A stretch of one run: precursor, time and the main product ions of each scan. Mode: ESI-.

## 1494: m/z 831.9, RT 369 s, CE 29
699.6 (100)
700.7 (48)
741.8 (89)
742.8 (44)

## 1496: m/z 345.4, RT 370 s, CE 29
313.3 (100)
314.3 (21)
331.3 (30)
332.3 (8)

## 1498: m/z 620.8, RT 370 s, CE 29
263.2 (28)
338.4 (41)
339.4 (63)
364.3 (100)
365.4 (23)
380.4 (21)
588.7 (36)
589.9 (23)
590.7 (88)
591.7 (35)

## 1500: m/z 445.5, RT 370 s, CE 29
190.9 (12)
295.3 (5)
313.2 (100)
314.2 (22)
331.3 (20)
332.3 (4)
415.4 (39)
416.3 (14)
427.5 (16)
428.4 (5)

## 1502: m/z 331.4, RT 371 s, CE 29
313.2 (100)
314.2 (23)
331.2 (27)

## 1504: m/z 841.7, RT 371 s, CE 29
561.4 (100)
562.3 (23)
579.4 (2)

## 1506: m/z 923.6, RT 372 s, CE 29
468.3 (13)
483.3 (23)
484.4 (6)
541.3 (37)
597.3 (7)
613.3 (6)
614.3 (14)
891.6 (15)
893.7 (100)
894.7 (46)

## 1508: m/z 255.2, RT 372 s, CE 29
193.0 (2)
195.0 (1)
211.3 (2)
212.0 (2)
222.3 (1)
222.9 (1)
235.9 (2)
237.3 (9)
238.2 (2)
255.2 (100)

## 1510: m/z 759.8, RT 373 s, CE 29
627.6 (100)
628.6 (40)

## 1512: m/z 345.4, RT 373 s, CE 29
313.3 (100)
314.3 (22)
331.3 (29)
332.3 (8)

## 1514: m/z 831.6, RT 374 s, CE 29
553.4 (3)
699.7 (100)
700.7 (25)
741.7 (91)
742.7 (25)

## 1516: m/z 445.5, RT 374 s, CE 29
190.9 (13)
295.2 (5)
313.3 (100)
314.3 (20)
331.3 (21)
332.4 (5)
415.3 (40)
416.4 (13)
427.5 (13)
428.5 (5)

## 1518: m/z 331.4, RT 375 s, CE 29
313.4 (100)
314.4 (21)
331.3 (26)

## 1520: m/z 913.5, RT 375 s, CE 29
277.2 (24)
379.0 (100)
397.1 (57)
543.4 (17)
635.2 (84)
653.4 (29)
656.5 (10)
657.2 (87)
675.4 (29)
893.5 (14)

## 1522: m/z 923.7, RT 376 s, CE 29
468.4 (15)
483.2 (29)
484.4 (9)
541.2 (47)
597.3 (8)
613.3 (9)
614.3 (16)
891.6 (22)
893.7 (100)
894.6 (69)

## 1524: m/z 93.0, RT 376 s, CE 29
60.8 (1)
92.7 (100)

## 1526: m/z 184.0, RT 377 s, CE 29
88.9 (53)
89.8 (16)
122.9 (17)
124.0 (18)
133.0 (17)
140.0 (16)
146.2 (35)
146.9 (19)
165.0 (46)
165.9 (100)

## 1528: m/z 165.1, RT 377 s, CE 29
73.9 (18)
92.9 (24)
100.8 (25)
101.8 (17)
120.8 (100)
132.9 (19)
136.0 (19)
136.9 (65)
148.9 (40)
165.0 (23)

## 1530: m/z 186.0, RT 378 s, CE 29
92.8 (20)
115.7 (27)
121.9 (18)
123.0 (20)
124.0 (41)
146.9 (48)
147.8 (44)
165.9 (53)
166.9 (100)
168.0 (49)

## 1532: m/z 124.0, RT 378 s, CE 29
59.8 (20)
61.8 (64)
79.5 (44)
90.7 (26)
91.7 (15)
92.8 (16)
103.9 (16)
104.9 (58)
105.9 (9)
123.8 (100)

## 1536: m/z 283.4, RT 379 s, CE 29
222.2 (10)
222.8 (11)
225.0 (10)
239.1 (50)
250.9 (12)
252.9 (11)
264.6 (36)
265.3 (100)
266.4 (22)
283.5 (29)

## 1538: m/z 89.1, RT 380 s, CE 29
88.0 (15)
88.8 (100)

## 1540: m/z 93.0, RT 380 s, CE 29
60.8 (1)
73.9 (1)
92.8 (100)

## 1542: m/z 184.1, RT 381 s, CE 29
88.9 (56)
91.9 (18)
120.8 (18)
123.9 (17)
138.8 (19)
140.9 (23)
145.9 (35)
147.0 (30)
164.9 (60)
166.0 (100)

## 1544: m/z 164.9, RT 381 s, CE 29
73.8 (24)
74.9 (24)
93.0 (21)
120.9 (45)
132.9 (33)
136.0 (23)
136.9 (100)
147.0 (30)
148.8 (40)
165.0 (23)

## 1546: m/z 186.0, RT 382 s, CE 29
91.9 (24)
123.8 (44)
124.8 (24)
140.8 (20)
145.9 (23)
146.8 (48)
148.0 (39)
166.0 (48)
167.0 (100)
168.0 (35)

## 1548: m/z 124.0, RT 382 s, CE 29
59.6 (6)
61.7 (92)
79.6 (59)
90.9 (16)
91.9 (28)
92.9 (15)
103.8 (33)
104.9 (70)
105.9 (10)
123.8 (100)

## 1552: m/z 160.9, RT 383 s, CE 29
72.8 (25)
88.9 (20)
96.9 (19)
100.7 (25)
112.8 (20)
116.7 (100)
130.7 (73)
132.8 (39)
143.0 (16)
161.0 (24)

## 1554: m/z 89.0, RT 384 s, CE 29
87.6 (11)
88.7 (100)

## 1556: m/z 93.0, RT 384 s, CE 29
62.0 (1)
73.9 (1)
92.7 (100)

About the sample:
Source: Nicotiana tabacum
Preparation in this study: Lyophilized leaf (6 mg) extracted in methanol with recovery standards on a MicroLab STAR system; split for LC and GC. LC-MS on Thermo LTQ in positive and negative ion modes.
Material: leaf
Strain: White Burley
Method: LC-MS negative ion mode, Thermo LTQ
Dataset: M-CMV infected Nicotiana tabacum
